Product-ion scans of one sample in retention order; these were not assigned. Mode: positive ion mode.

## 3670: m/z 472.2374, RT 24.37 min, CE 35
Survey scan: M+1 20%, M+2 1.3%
144.9143=11
174.0267=8
225.2046=9
229.1639=10
241.8946=17
258.8182=51
259.7823=14
264.3112=37
265.0851=68
266.1199=32
278.1534=14
279.9515=12
288.7347=23
294.1700=85
294.9960=38
295.9817=10
307.1427=11
311.8961=100
322.3887=9
325.0190=32
327.2118=15
341.0324=15
342.2878=20
343.1467=21
355.3985=12
358.1631=8
385.4539=10
400.2522=9
410.1585=11
421.1216=28
428.4779=16
429.9926=22
439.2759=8
451.0909=11
456.0319=36
457.0866=19

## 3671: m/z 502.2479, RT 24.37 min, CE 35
144.8961=3
163.1382=8
173.2014=3
174.1583=6
183.0712=6
208.8512=39
221.1161=6
239.0018=100
241.0046=3
259.2489=2
263.7859=4
293.8316=10
295.0004=11
300.2831=3
305.1854=3
325.0516=18
326.1891=9
334.3798=5
338.7180=6
340.0347=23
344.3361=3
370.7348=55
373.1628=11
374.1106=37
382.3280=4
419.8088=5
436.9441=6
439.1248=2
440.2487=5
458.3347=6
466.3795=3
471.2094=18
483.8731=4
484.5013=8
485.2232=29
486.3496=4

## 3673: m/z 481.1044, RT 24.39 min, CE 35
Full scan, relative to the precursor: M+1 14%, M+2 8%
335.0673=2
352.1070=100
463.1933=7

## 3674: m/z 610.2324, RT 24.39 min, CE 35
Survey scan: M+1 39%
231.0694=23
249.1394=32
267.1777=61
270.1489=25
301.1846=31
317.2094=14
320.8865=44
334.1104=15
342.2208=16
355.2026=26
366.2563=15
395.1852=27
407.3026=45
429.1796=22
434.6687=30
435.4449=13
443.0027=57
447.2352=17
452.3556=21
464.2375=16
470.3496=13
480.4443=19
481.2514=54
482.5584=20
491.9586=22
494.2251=29
506.3843=36
513.8592=28
522.0795=12
537.5562=41
560.8258=18
564.0919=54
573.6867=85
591.1366=44
592.3920=100
593.4332=42

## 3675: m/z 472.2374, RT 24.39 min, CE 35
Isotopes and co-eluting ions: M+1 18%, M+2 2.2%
134.0334=11
180.9255=6
241.2606=11
245.2634=24
264.0450=34
265.0522=68
270.2330=6
292.0541=6
294.0500=71
295.0183=13
295.9377=31
297.0339=7
304.2947=8
306.9822=12
307.9784=9
310.9428=11
311.9043=100
320.1801=10
325.0283=37
327.3277=9
340.6505=8
342.0928=27
343.1394=12
351.9613=6
359.1132=10
360.1590=7
381.9634=7
386.3416=5
393.1627=14
411.1655=6
427.2944=8
428.3381=8
438.3215=6
441.7774=7
456.2243=23
457.2440=13

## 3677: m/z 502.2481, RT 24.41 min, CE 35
203.1744=12
215.9741=3
239.0648=100
241.0347=6
257.8191=12
258.9347=13
277.0200=7
295.0413=19
298.8619=5
304.3018=16
305.1422=4
321.3560=6
324.9821=6
326.3032=25
327.9197=8
335.3501=13
338.2048=3
340.0829=12
350.3715=6
355.0616=12
362.2938=4
369.4207=10
370.8432=88
374.0733=94
386.2129=8
396.0972=4
427.2477=5
430.4514=9
456.1276=6
458.2476=26
459.2320=8
466.3782=4
481.2992=21
484.0195=13
485.2257=60
486.4382=30

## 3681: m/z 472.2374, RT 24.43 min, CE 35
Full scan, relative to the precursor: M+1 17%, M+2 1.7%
162.9401=16
175.0121=9
180.8996=10
224.0859=9
225.2537=8
239.9998=9
245.1390=25
259.0167=26
260.0638=28
260.9883=13
264.0531=89
265.1115=100
266.0021=22
271.1002=9
288.3173=32
289.1801=16
294.2183=44
295.1209=30
308.2145=18
312.3321=62
323.1854=10
324.9258=47
327.1269=8
339.9166=10
341.9491=14
343.0974=28
345.0468=19
356.2905=10
383.3027=14
386.7742=9
403.2615=22
409.2226=9
412.0572=10
438.4722=8
455.6992=24
456.4911=27

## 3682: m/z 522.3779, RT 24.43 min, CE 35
146.9810=2
165.0019=9
182.0838=100
211.0928=4
292.3334=2
314.3028=3
359.1663=2
375.3207=2
391.2767=6
393.2803=8
504.3088=3
505.4033=2

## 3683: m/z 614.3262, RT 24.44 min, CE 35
220.0643=13
270.9003=17
410.4625=22
415.7761=16
429.3081=13
450.8382=12
452.3436=22
484.1357=15
486.2274=15
489.7430=20
491.7107=7
501.2238=24
513.5173=30
516.1769=19
539.5109=8
567.7371=7
570.3785=15
596.5769=100
604.4897=25

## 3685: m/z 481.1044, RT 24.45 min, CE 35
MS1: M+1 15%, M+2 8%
352.1476=100
463.2732=8

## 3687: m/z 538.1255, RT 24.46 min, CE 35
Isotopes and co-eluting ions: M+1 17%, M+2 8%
231.0712=6
306.0790=10
307.1628=3
317.1006=5
334.0518=100
335.0664=30
409.1288=87
410.1317=26
520.1833=10
521.1797=7

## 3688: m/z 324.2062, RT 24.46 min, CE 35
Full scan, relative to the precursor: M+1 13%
212.0970=3
268.1554=100

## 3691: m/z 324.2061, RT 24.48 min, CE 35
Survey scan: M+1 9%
212.1646=4
268.1275=100

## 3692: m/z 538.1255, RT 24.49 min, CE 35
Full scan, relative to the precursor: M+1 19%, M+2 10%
231.1042=7
232.0905=2
306.0569=11
307.0667=3
317.0329=4
318.1452=2
334.0676=100
335.0471=39
409.1277=84
410.1523=32
520.2355=10
521.1957=8

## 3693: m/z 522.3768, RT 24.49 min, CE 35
147.0596=3
165.0662=27
181.9975=100
199.2316=2
224.0569=4
294.1124=3
314.2733=5
320.0585=4
342.9875=3
347.3995=2
359.0903=3
360.0157=2
376.0604=4
390.9639=10
393.2096=11
447.0594=2
456.2318=3
504.1171=3

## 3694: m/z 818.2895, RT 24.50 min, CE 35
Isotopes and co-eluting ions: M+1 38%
255.9586=62
267.2437=13
269.0855=39
286.7086=24
329.1357=48
338.0109=8
347.0725=83
365.1829=100
373.8729=16
395.0779=35
397.1495=14
402.9315=24
417.8978=9
435.6547=64
436.3183=86
451.1270=8
520.2482=22
537.6231=31
539.3196=25
579.3019=14
627.0110=42
632.8417=35
655.4929=46
685.5005=8
703.4465=20
726.3543=35
738.3326=13
759.2119=20
774.1417=22
800.2942=40

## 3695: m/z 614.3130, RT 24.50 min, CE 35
175.9817=12
322.0651=22
356.1823=23
373.2995=19
378.1104=19
379.7176=15
400.2600=9
440.2421=7
442.6791=21
465.3079=10
467.4699=12
481.7036=40
483.2408=29
484.3621=20
485.2379=100
523.5434=33
537.5324=13
538.8502=30
596.5740=25

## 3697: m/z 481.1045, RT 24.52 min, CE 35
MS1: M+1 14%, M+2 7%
352.1210=100
353.1307=19
463.1745=7

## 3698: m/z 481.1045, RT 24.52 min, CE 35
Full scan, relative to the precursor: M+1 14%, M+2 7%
336.1191=3
337.1108=2
352.1093=42
353.1481=100
354.1387=83
464.1803=10
465.2696=7

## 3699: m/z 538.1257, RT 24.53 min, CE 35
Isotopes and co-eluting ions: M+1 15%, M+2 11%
231.0635=6
232.0243=2
306.0856=10
307.1730=5
317.0651=4
318.0665=2
334.0796=100
335.0903=36
409.1253=85
410.0922=32
520.2836=10
521.2431=7

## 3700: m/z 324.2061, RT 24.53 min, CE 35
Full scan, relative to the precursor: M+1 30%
212.1927=4
268.1880=100

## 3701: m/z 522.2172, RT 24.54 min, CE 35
165.0846=14
173.0975=3
182.0658=100
211.0529=9
247.1056=3
260.0303=8
279.1171=3
294.2069=4
300.0242=3
314.1784=4
317.1866=4
356.8469=9
359.1115=9
360.2175=6
366.3859=3
373.2056=6
375.0972=10
376.4010=5
390.4342=13
391.1260=17
392.1494=6
392.9848=12
399.1589=4
417.8251=4
429.4066=10
447.5192=9
459.3299=2
460.2908=3
463.3785=3
467.8197=10
498.8499=4
504.0777=18
513.4026=8

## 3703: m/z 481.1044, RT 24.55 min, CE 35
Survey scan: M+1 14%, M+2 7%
335.1071=2
352.0706=100
353.1120=25
463.1975=7
464.1993=2

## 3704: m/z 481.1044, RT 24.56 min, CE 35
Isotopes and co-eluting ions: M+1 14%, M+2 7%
336.1289=3
337.1219=2
352.1327=43
353.1522=100
354.0804=90
464.1675=9
465.2146=8

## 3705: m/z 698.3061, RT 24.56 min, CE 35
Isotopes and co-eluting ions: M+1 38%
203.1798=26
221.0791=13
260.1788=24
350.3682=17
379.2666=34
404.0242=47
454.4388=17
475.4905=18
476.3522=100
506.3051=44
534.0229=19
536.2113=23
562.8791=10
564.2090=94
567.3306=25
585.3080=22
587.5543=45
608.3639=48
617.4650=35
680.0567=49
680.6706=15

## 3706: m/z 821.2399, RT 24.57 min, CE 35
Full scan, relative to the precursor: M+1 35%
417.8623=17
436.2618=8
457.4744=14
516.5924=25
592.4027=11
621.9573=100
623.5910=19
642.6998=32
650.9399=13
658.2520=31
690.0261=51
800.0270=26
804.7199=24

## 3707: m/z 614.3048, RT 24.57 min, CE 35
247.0903=21
283.0927=13
302.8073=30
354.8644=9
379.4404=18
381.3108=20
433.4846=25
452.1806=15
454.2167=19
457.2051=50
478.5128=61
480.1044=25
482.1774=39
483.2292=35
484.9207=100
485.5886=21
498.5023=14
509.3914=28
514.4093=21
517.7828=13
524.2962=28
525.3795=11
539.0549=21
541.3525=15
568.0007=25
576.0950=37
582.8918=30
585.7722=25
596.3734=45
597.0936=21

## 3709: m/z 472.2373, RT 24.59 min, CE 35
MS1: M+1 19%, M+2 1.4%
174.0345=10
208.9000=2
245.1625=8
259.2237=10
264.0919=100
294.9741=36
340.1356=13
358.2888=3
426.2252=5
454.2815=4

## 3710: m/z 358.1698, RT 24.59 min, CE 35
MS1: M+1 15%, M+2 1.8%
114.8625=9
149.9753=3
178.9231=2
194.1072=3
195.1478=5
208.9527=12
225.9407=3
240.9850=2
258.7101=39
276.8619=2
295.0677=100
340.3892=31
341.0240=27

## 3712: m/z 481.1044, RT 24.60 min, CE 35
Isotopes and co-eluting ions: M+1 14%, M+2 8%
336.1447=3
337.0717=2
352.1642=44
353.1758=98
354.1277=100
464.2625=8
465.2166=8

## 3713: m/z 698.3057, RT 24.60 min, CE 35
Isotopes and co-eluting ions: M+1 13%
217.1377=12
290.1294=7
317.9618=7
344.0612=13
399.9672=27
434.2866=91
478.2979=5
490.1423=24
505.3790=18
506.4566=13
527.7255=14
529.3752=28
535.9909=100
537.5309=13
565.3204=29
566.2034=76
568.0613=20
577.2597=9
582.2028=13
600.2095=28
606.1877=42
608.4185=37
645.3069=9
653.6230=20
680.1614=6

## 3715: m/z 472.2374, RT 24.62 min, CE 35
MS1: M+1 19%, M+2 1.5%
174.1592=11
208.9606=3
222.9991=2
241.2052=4
245.2124=9
258.2537=4
258.9711=14
264.0302=100
295.0436=32
339.7852=10
358.2780=6
426.1164=5
454.3513=2

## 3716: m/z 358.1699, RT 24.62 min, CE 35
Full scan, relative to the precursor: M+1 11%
114.9379=6
150.0077=4
162.9981=3
178.8493=4
193.9588=2
195.1290=4
208.7644=14
226.0365=3
258.1847=12
258.9274=28
294.3202=27
294.9597=100
340.1393=15
340.9296=45

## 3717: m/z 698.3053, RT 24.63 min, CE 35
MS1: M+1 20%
234.8947=58
238.1917=34
265.2552=18
302.3296=8
433.2709=30
434.3052=80
436.1741=33
457.2448=24
467.1938=17
476.2336=24
506.4172=36
565.5331=37
566.4154=57
567.0626=9
570.4199=51
606.3710=26
607.2944=100
608.3518=52

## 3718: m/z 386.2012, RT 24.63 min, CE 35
132.1634=3
134.0453=4
178.9028=3
187.8759=5
193.1514=8
204.0715=3
208.9901=8
212.0763=5
228.2830=6
240.0819=10
240.9691=4
243.2203=3
249.9200=5
253.9711=3
259.1797=38
265.2420=5
266.2085=7
273.2753=14
288.7510=23
293.1764=4
294.2259=5
295.0265=25
296.2017=20
297.1910=6
298.0876=8
324.7641=3
337.9759=5
340.3339=25
341.2884=4
343.2191=3
350.1848=18
350.9418=15
358.3549=3
368.1797=100
376.9761=67
377.8081=4

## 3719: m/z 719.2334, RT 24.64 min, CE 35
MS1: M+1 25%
378.9244=34
503.1923=40
549.7123=50
557.3711=13
567.2361=38
573.3378=67
600.0743=29
611.1612=100
676.1262=52
700.7674=87

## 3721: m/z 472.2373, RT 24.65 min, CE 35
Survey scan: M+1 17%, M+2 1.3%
145.1049=2
174.0241=10
240.8564=3
245.1074=23
264.2041=100
295.1088=33
340.4030=8
358.2900=10
426.2876=6
453.2757=3
454.3838=7
463.5520=2

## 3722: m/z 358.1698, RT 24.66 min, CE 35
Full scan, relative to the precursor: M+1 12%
114.9757=6
150.0849=4
162.8973=3
178.9788=3
208.8526=12
225.9810=4
240.9141=4
258.0058=5
258.8516=35
294.1567=14
294.9371=100
326.2153=2
340.6754=50

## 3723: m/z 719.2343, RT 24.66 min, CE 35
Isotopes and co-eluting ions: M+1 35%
396.1439=14
499.9657=68
507.2059=97
527.2701=15
535.5969=11
548.1485=64
549.1052=100
586.1758=29
587.3998=11
627.8633=7
660.2234=11
661.2524=28
674.4483=10
675.1578=7
701.4999=8
702.5904=36

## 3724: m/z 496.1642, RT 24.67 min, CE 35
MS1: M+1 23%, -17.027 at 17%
141.0150=5
145.0864=14
158.8302=2
162.9292=28
177.1235=10
180.7961=6
189.1985=3
207.2106=19
220.7964=5
231.2781=3
249.0545=5
260.8358=3
267.0904=76
284.0514=3
302.6987=28
303.3062=9
317.1852=3
320.9301=100
322.9288=4
339.1625=25
356.1880=35
356.9914=2
363.1616=3
365.0713=6
367.1945=3
368.0275=3
383.0354=11
389.3134=4
394.9727=4
407.1943=3
415.4754=5
424.9298=2
443.1032=6
449.8044=2
478.0858=15
479.1111=8

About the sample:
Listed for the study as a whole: Petroselinum crispum, blank sample
Acquired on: LTQ-FT (Thermo Fisher Scientific)
This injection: cultivar: Paramount; treatment: cultivation shelf grown; organism: Petroselinum crispum; tissue: root
Title: LC-MS analysis of parsley
Accession: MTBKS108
